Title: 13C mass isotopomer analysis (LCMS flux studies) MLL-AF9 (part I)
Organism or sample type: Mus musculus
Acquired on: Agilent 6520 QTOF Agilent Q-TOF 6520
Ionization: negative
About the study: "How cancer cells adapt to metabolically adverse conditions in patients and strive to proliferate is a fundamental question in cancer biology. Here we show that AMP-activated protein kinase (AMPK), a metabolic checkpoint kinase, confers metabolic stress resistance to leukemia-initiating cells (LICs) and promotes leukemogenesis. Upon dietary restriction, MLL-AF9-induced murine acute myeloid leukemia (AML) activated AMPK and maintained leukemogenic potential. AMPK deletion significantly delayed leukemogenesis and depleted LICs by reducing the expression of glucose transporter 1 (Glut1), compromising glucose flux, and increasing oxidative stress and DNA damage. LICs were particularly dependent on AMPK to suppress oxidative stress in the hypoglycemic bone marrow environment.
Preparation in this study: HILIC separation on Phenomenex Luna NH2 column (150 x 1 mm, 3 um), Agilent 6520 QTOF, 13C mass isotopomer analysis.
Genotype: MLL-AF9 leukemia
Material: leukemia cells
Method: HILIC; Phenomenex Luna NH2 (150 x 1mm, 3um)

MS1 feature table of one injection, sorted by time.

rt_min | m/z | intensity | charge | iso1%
33.51 | 466.151 | 1.8e3 | - | -
33.51 | 705.542 | 1.2e3 | - | -
33.52 | 678.544 | 1.5e3 | - | -
33.52 | 675.336 | 1.4e3 | - | -
33.52 | 704.552 | 1.3e3 | - | -
33.56 | 700.519 | 1.5e3 | - | -
33.57 | 632.515 | 1.8e3 | - | -
33.57 | 824.549 | 1.4e3 | - | -
33.57 | 619.434 | 1.4e3 | 1 | 49
33.59 | 892.620 | 2.7e3 | - | -
33.61 | 672.592 | 1.7e3 | - | -
33.61 | 445.227 | 1.2e3 | - | -
33.62 | 655.551 | 1.4e3 | - | -
33.62 | 700.591 | 1.2e3 | - | -
33.67 | 345.089 | 2.3e3 | - | -
33.69 | 906.634 | 2.0e3 | - | -
33.69 | 784.565 | 1.6e3 | - | -
33.69 | 702.523 | 1.5e3 | - | -
33.69 | 704.561 | 1.2e3 | - | -
33.74 | 580.079 | 1.8e3 | - | -
33.74 | 700.512 | 1.3e3 | - | -
33.74 | 249.976 | 1.2e3 | - | -
33.77 | 289.060 | 2.2e3 | - | -
33.77 | 866.603 | 1.5e3 | - | -
33.77 | 714.189 | 1.3e3 | - | -
33.80 | 311.170 | 1.5e3 | - | -
33.80 | 690.517 | 1.3e3 | - | -
33.82 | 728.556 | 1.5e3 | - | -
33.82 | 517.144 | 1.4e3 | - | -
33.84 | 662.554 | 2.3e3 | - | -
33.85 | 289.058 | 2.1e3 | - | -
33.95 | 679.534 | 1.3e3 | - | -
33.99 | 679.541 | 1.5e3 | - | -
33.99 | 634.505 | 1.3e3 | - | -
33.99 | 400.052 | 1.2e3 | - | -
34.00 | 619.435 | 2.0e3 | - | -
34.00 | 688.606 | 1.4e3 | - | -
34.04 | 824.500 | 1.6e3 | - | -
34.07 | 465.155 | 4.4e3 | - | -
34.12 | 466.168 | 1.5e3 | - | -
